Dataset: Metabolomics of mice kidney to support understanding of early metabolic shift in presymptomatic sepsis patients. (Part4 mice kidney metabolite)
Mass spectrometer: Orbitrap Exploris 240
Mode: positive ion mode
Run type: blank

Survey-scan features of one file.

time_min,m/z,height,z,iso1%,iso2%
14.29,143.107,6.1e4,-,-,-
14.30,557.348,9.1e4,-,-,-
14.30,511.328,7.2e4,-,-,-
14.30,215.126,6.8e4,-,-,-
14.30,570.458,6.7e4,-,-,-
14.30,230.890,5.5e4,-,-,-
14.30,653.408,5.5e4,-,-,-
14.31,670.233,2.6e5,-,-,-
14.31,564.359,7.7e4,-,-,-
14.31,579.361,7.3e4,-,-,-
14.31,326.147,7.2e4,-,-,-
14.31,549.507,6.0e4,-,-,-
14.31,246.243,5.8e4,-,-,-
14.31,440.267,5.7e4,-,-,-
14.31,480.390,5.1e4,-,-,-
14.32,631.894,6.8e4,-,-,-
14.32,331.889,6.7e4,-,-,-
14.32,609.882,6.0e4,-,-,-
14.32,97.101,6.0e4,-,-,-
14.33,422.311,6.9e4,-,-,-
14.33,313.310,5.0e4,-,-,-
14.34,601.374,8.3e4,-,-,-
14.34,103.050,8.1e4,-,-,-
14.34,144.983,6.8e4,-,-,-
14.34,245.051,5.4e4,-,-,-
14.34,267.231,5.1e4,-,-,-
14.35,244.227,6.4e4,-,-,-
14.35,614.484,5.9e4,-,-,-
14.35,257.247,5.5e4,-,-,-
14.35,445.288,5.5e4,-,-,-
14.36,350.947,7.6e4,-,-,-
14.36,139.112,7.5e4,-,-,-
14.36,155.047,6.4e4,-,-,-
14.36,551.346,6.0e4,-,-,-
14.36,481.890,5.7e4,-,-,-
14.38,213.160,7.5e4,-,-,-
14.38,163.075,7.4e4,-,-,-
14.38,299.014,7.0e4,-,-,-
14.38,196.126,6.9e4,-,-,-
14.38,119.085,6.4e4,-,-,-
